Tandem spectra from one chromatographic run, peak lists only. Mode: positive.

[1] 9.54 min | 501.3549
501.3545 100
293.2145 15
499.3829 14
443.2536 10
445.2659 8
325.2517 7
313.2780 7
259.9487 6
299.8324 6
339.2831 6
223.1151 6
174.0840 5
438.7137 5
78.0753 5

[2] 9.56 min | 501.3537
501.3531 100
499.3763 40
304.2508 26
313.2723 17
443.2497 15
327.1842 13
459.2445 13
293.2076 12
195.0027 11
119.0518 11
469.3667 11
200.0563 10
364.3951 10
129.0747 10

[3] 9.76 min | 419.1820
419.1844 100
170.0019 9
382.3199 8
188.1552 8
321.1391 8
309.2552 8
168.9946 7
323.1566 7
208.9474 7
205.0580 7
390.2536 7
414.9144 7
131.9861 7
212.0464 7

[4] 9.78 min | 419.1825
419.1795 100
159.1134 18
181.0472 15
146.9799 14
241.0548 14
343.2204 14
169.9986 12
201.1262 12
177.0849 12
147.1190 11
294.3234 11
187.1494 10
273.2216 9
137.0974 9

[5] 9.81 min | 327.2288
327.2292 100
325.2090 14
159.1223 9
145.0979 8
137.0276 8
153.0065 8
109.1045 8
177.1581 8
164.0035 8
135.1170 7
218.1403 7
133.1075 7
299.8944 7
280.0753 7

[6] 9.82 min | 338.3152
268.2989 100
338.3141 34
269.2999 21
157.1013 12
136.9276 8
189.0450 7
135.1147 7
271.2244 7
133.1058 7
236.2329 7
192.9596 7
163.1518 6
273.1560 6
121.0643 6

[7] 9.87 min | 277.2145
149.0234 100
121.0306 18
167.0312 14
135.1160 11
197.9029 10
93.0339 9
185.1388 9
126.9706 9
187.9358 9
207.0294 9
155.0812 8
161.0890 8
161.1244 8
172.9563 8

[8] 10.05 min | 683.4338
683.4329 100
102.0661 4
171.0575 4
281.2485 3
306.2370 3
374.6824 3
366.2032 3
281.2971 3
133.0848 3
226.0909 3
299.0754 3
451.2715 3
146.0931 3
605.4562 3

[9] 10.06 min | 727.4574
727.4589 100
102.0667 11
419.1822 8
177.1124 6
693.4097 6
307.2758 6
235.8143 5
221.1372 5
168.1076 5
433.2562 5
454.2278 4
146.0986 4
243.1660 4
364.9187 4

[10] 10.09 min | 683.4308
683.4318 100
144.0777 7
124.0812 6
133.0857 5
177.1119 5
109.0620 5
426.7799 5
363.2145 4
249.8853 4
217.1518 3
361.2636 3
565.9617 3
639.9915 3
500.6838 3

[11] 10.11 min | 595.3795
595.3799 100
319.2228 42
301.1402 27
320.2277 5
317.2050 5
131.0638 4
308.2179 4
313.2193 4
339.2887 4
313.2753 3
363.2193 3
509.2658 3
156.0777 3
327.2296 3

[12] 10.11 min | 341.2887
137.0599 100
107.0831 22
135.1165 21
147.1157 19
121.0998 18
213.1643 17
227.1773 15
277.1784 15
145.1012 14
323.2696 14
189.1640 13
215.1785 13
201.1727 13
199.1482 12

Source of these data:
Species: Homo sapiens
Instrument: maXis
Study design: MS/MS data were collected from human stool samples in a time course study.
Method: maXis instrument, MS/MS
Material: stool
Dataset: Human Stool Study from Human Stool
